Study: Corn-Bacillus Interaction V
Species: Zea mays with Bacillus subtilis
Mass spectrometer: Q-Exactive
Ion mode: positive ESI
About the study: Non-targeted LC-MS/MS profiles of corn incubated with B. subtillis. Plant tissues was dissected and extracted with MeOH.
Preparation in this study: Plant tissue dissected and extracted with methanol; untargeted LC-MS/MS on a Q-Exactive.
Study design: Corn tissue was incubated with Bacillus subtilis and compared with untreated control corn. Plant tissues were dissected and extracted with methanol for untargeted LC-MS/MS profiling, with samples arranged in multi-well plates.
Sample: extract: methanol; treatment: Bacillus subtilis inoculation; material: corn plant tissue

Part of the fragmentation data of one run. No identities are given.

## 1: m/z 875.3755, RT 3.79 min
(109.029,15)
(119.050,14)
(127.040,17)
(137.060,120)
(145.028,208)
(146.033,15)
(147.044,204)
(161.062,14)
(162.057,46)
(167.070,195)
(175.077,26)
(177.055,999)
(178.061,103)
(181.052,44)
(189.093,15)
(191.072,26)
(205.047,774)
(206.051,80)
(207.068,26)
(217.089,14)
(291.134,202)
(292.140,21)
(351.129,15)
(417.159,23)
(429.161,24)
(439.195,46)
(447.354,15)
(550.192,24)
(565.216,54)
(593.213,66)
(650.212,52)
(651.206,36)
(651.402,15)
(681.314,63)
(682.317,19)
(857.376,16)

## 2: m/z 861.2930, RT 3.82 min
(127.040,45)
(145.030,59)
(146.061,42)
(147.046,113)
(162.056,55)
(175.037,999)
(176.043,43)
(177.055,385)
(178.060,44)
(190.051,31)
(191.071,29)
(205.048,221)
(207.068,141)
(232.074,49)
(426.145,32)
(439.143,59)
(453.159,95)
(459.172,46)
(861.294,412)

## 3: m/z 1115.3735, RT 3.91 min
(78.964,37)
(146.062,83)
(147.045,71)
(162.057,233)
(177.055,140)
(205.047,999)
(206.053,72)
(207.067,91)
(219.064,51)
(263.013,48)
(297.263,47)
(353.729,44)
(375.223,55)
(437.126,60)
(452.152,280)
(453.150,347)
(454.166,62)
(555.500,53)
(665.227,61)
(677.219,739)
(678.219,403)
(890.311,90)
(891.311,91)
(952.119,60)
(1068.078,55)
(1115.382,72)

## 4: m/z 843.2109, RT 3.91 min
(117.035,24)
(119.050,17)
(145.029,253)
(147.046,62)
(149.022,17)
(162.056,19)
(173.062,16)
(175.039,88)
(177.055,999)
(178.061,100)
(184.075,14)
(192.080,16)
(199.039,28)
(205.048,15)
(207.068,58)
(213.055,97)
(247.121,22)
(248.128,17)
(263.142,21)
(265.157,31)
(291.138,17)
(335.092,161)
(336.098,21)
(343.079,124)
(344.086,17)
(353.108,76)
(367.116,100)
(368.128,16)
(385.095,19)
(403.102,14)
(447.354,19)
(455.221,21)
(597.169,84)
(598.172,15)
(610.974,14)
(773.511,17)

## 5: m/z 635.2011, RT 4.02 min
(109.029,49)
(119.050,52)
(123.002,29)
(127.039,30)
(131.050,34)
(145.030,197)
(147.046,175)
(177.055,480)
(178.059,40)
(373.059,32)
(483.570,35)
(635.199,999)

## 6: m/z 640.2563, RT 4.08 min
(81.034,51)
(86.032,47)
(110.072,49)
(134.038,53)
(145.029,96)
(147.046,308)
(160.043,49)
(167.072,107)
(177.055,528)
(181.052,122)
(191.073,56)
(198.207,56)
(201.020,84)
(219.032,116)
(222.058,77)
(255.030,86)
(265.160,58)
(267.033,84)
(268.063,88)
(294.041,85)
(312.050,652)
(313.387,53)
(330.066,59)
(333.175,56)
(346.044,204)
(351.191,549)
(367.162,66)
(369.201,208)
(383.156,52)
(385.178,302)
(454.197,62)
(511.227,73)
(521.245,68)
(623.252,104)
(640.258,999)

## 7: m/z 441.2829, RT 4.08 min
(81.071,19)
(95.086,25)
(97.919,17)
(119.087,23)
(123.118,18)
(130.051,28)
(143.108,19)
(145.020,19)
(145.030,115)
(147.046,33)
(177.054,473)
(178.060,35)
(232.930,28)
(250.025,19)
(265.134,17)
(265.159,114)
(277.218,22)
(322.785,21)
(375.213,180)
(412.747,21)
(441.283,999)

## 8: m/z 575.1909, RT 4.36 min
(81.071,25)
(95.086,23)
(105.071,129)
(115.055,26)
(123.117,19)
(133.065,278)
(147.046,113)
(161.060,999)
(162.065,109)
(169.809,18)
(175.161,18)
(177.057,90)
(184.052,87)
(185.790,24)
(191.072,29)
(193.086,266)
(194.092,35)
(215.068,247)
(216.074,41)
(219.066,36)
(350.383,20)
(371.200,22)
(373.706,22)
(411.141,231)
(412.153,87)
(535.789,26)
(575.195,31)

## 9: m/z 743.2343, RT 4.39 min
(81.070,10)
(91.055,41)
(107.049,84)
(107.086,10)
(119.049,118)
(145.029,11)
(147.044,999)
(148.048,115)
(167.070,366)
(168.076,38)
(173.062,20)
(177.057,38)
(181.049,255)
(182.055,15)
(201.055,68)
(205.089,45)
(229.052,11)
(233.081,127)
(234.088,13)
(261.075,70)
(334.657,11)
(371.118,17)
(387.143,219)
(388.147,63)
(415.138,176)
(416.142,63)
(447.351,15)
(462.103,12)
(601.516,29)

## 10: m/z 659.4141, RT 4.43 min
(145.030,33)
(147.045,37)
(177.056,90)
(181.052,34)
(209.083,44)
(468.478,26)
(573.155,30)
(659.413,999)

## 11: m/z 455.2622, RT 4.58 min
(80.033,62)
(90.977,94)
(122.868,57)
(133.066,73)
(156.040,204)
(169.049,360)
(177.057,76)
(191.093,77)
(367.172,670)
(368.178,109)
(413.272,99)
(421.255,999)
(422.267,118)
(436.282,113)
(437.261,479)
(455.260,233)

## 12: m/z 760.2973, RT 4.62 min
(86.097,36)
(91.055,22)
(107.050,65)
(119.050,96)
(147.044,999)
(148.049,75)
(167.070,105)
(177.057,21)
(184.073,544)
(185.079,67)
(229.089,57)
(231.104,33)
(291.106,62)
(319.099,20)
(323.131,26)
(337.109,23)
(351.129,76)
(352.131,27)
(353.107,20)
(368.133,76)
(383.149,829)
(384.152,259)
(385.160,19)
(431.093,17)
(431.497,17)
(447.352,22)
(517.191,17)

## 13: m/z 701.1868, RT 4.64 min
(91.055,25)
(119.049,85)
(147.044,999)
(148.047,104)
(181.050,138)
(182.055,11)
(315.054,23)
(327.090,14)
(331.081,159)
(332.089,31)
(371.113,274)
(372.117,77)
(447.355,12)
(555.153,10)

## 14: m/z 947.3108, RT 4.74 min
(105.070,228)
(115.055,26)
(119.050,22)
(133.065,382)
(147.044,354)
(148.049,31)
(161.060,999)
(162.065,45)
(175.039,96)
(177.057,118)
(179.071,33)
(184.051,21)
(189.055,78)
(191.073,108)
(193.086,177)
(205.049,128)
(207.065,213)
(208.070,22)
(220.759,22)
(232.071,24)
(245.083,21)
(309.155,22)
(351.125,29)
(380.126,26)
(395.116,25)
(401.126,27)
(427.140,25)
(429.158,36)
(513.951,22)
(556.854,23)
(591.186,56)
(645.486,21)
(783.263,392)
(784.266,206)
(785.271,35)
(947.317,36)

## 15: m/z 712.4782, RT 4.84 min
(79.054,18)
(81.070,40)
(82.065,12)
(83.086,18)
(86.060,13)
(91.054,19)
(93.070,21)
(95.085,49)
(105.070,13)
(107.085,16)
(109.101,23)
(119.085,48)
(121.101,26)
(133.101,16)
(135.117,13)
(245.226,11)
(250.253,58)
(262.252,31)
(280.235,50)
(280.263,999)
(281.266,212)
(282.274,12)
(298.273,110)
(299.276,25)

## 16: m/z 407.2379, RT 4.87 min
(77.990,5)
(84.081,14)
(121.091,6)
(235.183,13)
(245.050,8)
(257.820,6)
(262.191,91)
(263.198,35)
(280.204,9)
(319.242,7)
(320.300,28)
(322.217,15)
(340.282,75)
(341.288,8)
(346.253,9)
(349.151,11)
(407.240,999)

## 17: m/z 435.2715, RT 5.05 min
(149.025,12)
(184.075,23)
(185.083,41)
(303.125,10)
(417.207,43)
(417.261,999)
(418.264,317)
(419.275,33)
(435.271,778)

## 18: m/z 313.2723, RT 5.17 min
(79.055,83)
(81.070,656)
(83.086,548)
(85.101,520)
(86.097,83)
(89.060,73)
(91.055,86)
(93.070,131)
(95.086,999)
(96.090,79)
(97.101,312)
(98.985,141)
(107.087,224)
(109.101,827)
(110.105,88)
(111.117,72)
(121.101,294)
(123.117,343)
(125.097,149)
(133.066,150)
(135.118,164)
(137.062,144)
(137.097,132)
(137.134,148)
(139.113,173)
(149.062,148)
(149.134,236)
(233.228,84)
(257.252,177)
(266.287,148)
(267.161,114)
(277.220,233)
(279.231,671)
(280.238,85)
(296.298,114)
(297.248,180)

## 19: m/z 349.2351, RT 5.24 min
(209.118,12)
(349.235,999)

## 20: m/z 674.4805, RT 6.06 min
(95.086,36)
(102.068,15)
(121.102,16)
(131.087,15)
(146.095,19)
(147.082,16)
(165.093,38)
(171.067,18)
(175.075,56)
(177.092,27)
(193.086,377)
(194.089,61)
(195.104,34)
(211.096,126)
(217.087,19)
(221.081,255)
(222.088,39)
(237.078,28)
(238.082,18)
(239.091,999)
(240.095,146)
(245.084,15)
(257.102,498)
(258.104,61)
(277.147,17)
(294.133,78)
(299.115,18)
(312.147,15)
(313.165,175)
(314.171,17)
(335.218,73)
(337.169,16)
(369.234,37)
(421.263,51)
(447.354,38)
(477.325,20)

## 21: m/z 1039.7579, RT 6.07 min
(187.036,268)
(188.043,26)
(195.099,260)
(196.105,16)
(235.131,173)
(236.137,10)
(303.234,40)
(335.182,35)
(335.219,732)
(336.222,142)
(447.287,157)
(448.292,48)
(615.460,999)
(616.463,415)
(617.466,77)

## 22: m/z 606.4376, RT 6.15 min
(81.071,48)
(93.070,30)
(95.087,49)
(107.087,31)
(109.102,30)
(135.081,27)
(148.077,41)
(163.113,26)
(175.114,33)
(189.114,19)
(189.130,37)
(192.065,73)
(216.141,48)
(217.122,86)
(235.136,39)
(258.148,99)
(262.148,51)
(276.159,377)
(277.162,72)
(280.158,36)
(293.210,97)
(304.154,258)
(305.161,41)
(322.130,49)
(322.165,999)
(323.167,178)
(388.291,32)
(416.283,27)
(434.290,261)
(435.293,91)
(439.211,46)
(495.265,80)
(546.426,43)
(547.421,31)
(551.335,29)
(606.438,190)

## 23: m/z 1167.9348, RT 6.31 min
(156.930,17)
(166.020,17)
(195.102,245)
(195.139,17)
(235.134,145)
(248.983,21)
(272.797,19)
(319.229,33)
(335.219,567)
(336.229,110)
(451.360,20)
(541.560,19)
(591.459,999)
(592.462,434)
(593.472,33)
(599.465,297)
(600.482,113)

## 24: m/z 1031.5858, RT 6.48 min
(81.071,32)
(85.029,59)
(91.040,23)
(95.086,30)
(97.029,29)
(110.912,17)
(127.040,30)
(161.044,18)
(161.058,16)
(243.087,19)
(259.081,18)
(276.949,19)
(347.097,57)
(365.111,22)
(405.143,115)
(421.140,75)
(521.318,92)
(643.501,20)
(647.357,22)
(683.360,238)
(684.380,70)
(899.709,22)
(963.601,999)
(964.604,672)
(965.610,147)

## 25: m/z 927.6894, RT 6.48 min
(79.885,22)
(81.070,60)
(195.102,182)
(197.245,28)
(235.133,46)
(262.104,28)
(317.213,53)
(335.219,999)
(336.228,111)
(507.329,191)
(547.289,49)
(547.358,220)
(548.373,44)
(615.370,62)
(615.458,959)
(616.463,434)
(617.478,108)
(647.448,323)
(648.453,180)
(927.692,854)

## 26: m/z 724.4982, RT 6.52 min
(129.989,130)
(169.052,97)
(182.084,118)
(200.095,108)
(218.157,148)
(228.090,150)
(230.121,88)
(244.133,424)
(246.149,404)
(248.131,103)
(260.241,94)
(266.141,70)
(290.138,367)
(294.133,999)
(312.143,477)
(316.121,86)
(318.139,102)
(336.144,553)
(340.215,76)
(383.147,131)
(392.213,129)
(439.201,162)
(447.355,94)
(493.250,174)
(494.261,91)
(511.261,189)
(512.272,110)
(549.321,105)
(550.320,74)
(567.335,97)
(568.333,82)
(623.382,169)
(624.403,100)
(679.450,206)
(680.466,127)
(685.434,177)

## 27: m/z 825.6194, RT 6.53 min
(101.072,16)
(117.092,24)
(210.079,15)
(215.146,16)
(226.126,28)
(233.156,26)
(242.158,144)
(243.141,33)
(244.173,14)
(260.165,225)
(261.152,46)
(261.175,33)
(262.257,122)
(270.154,167)
(271.156,27)
(272.168,30)
(288.131,22)
(288.159,304)
(289.164,56)
(298.148,17)
(306.175,320)
(307.179,48)
(316.161,140)
(317.163,32)
(334.127,60)
(334.171,999)
(335.175,204)
(352.136,56)
(352.176,948)
(353.179,212)
(394.193,17)
(447.357,44)
(464.301,51)
(465.309,28)
(477.330,16)
(486.361,17)

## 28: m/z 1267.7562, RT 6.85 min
(78.020,42)
(203.146,48)
(219.174,999)
(220.181,213)
(220.916,53)
(288.932,53)
(318.703,46)
(473.208,53)
(501.692,59)
(740.193,59)
(752.793,52)
(1199.770,617)
(1200.775,638)
(1201.790,143)

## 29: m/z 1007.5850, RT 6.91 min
(91.040,47)
(91.913,22)
(202.028,20)
(304.307,24)
(304.342,25)
(343.227,23)
(347.099,25)
(405.141,45)
(497.317,37)
(521.316,83)
(581.417,27)
(659.362,155)
(683.365,181)
(684.378,105)
(803.016,25)
(939.601,999)
(940.603,591)
(941.624,130)

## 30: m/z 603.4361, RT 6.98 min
(81.071,48)
(95.086,52)
(109.102,26)
(123.118,13)
(137.134,11)
(150.184,11)
(249.028,11)
(258.990,10)
(279.235,17)
(297.280,14)
(308.298,19)
(323.195,879)
(324.199,164)
(325.211,999)
(326.214,193)
(327.222,14)
(349.233,89)
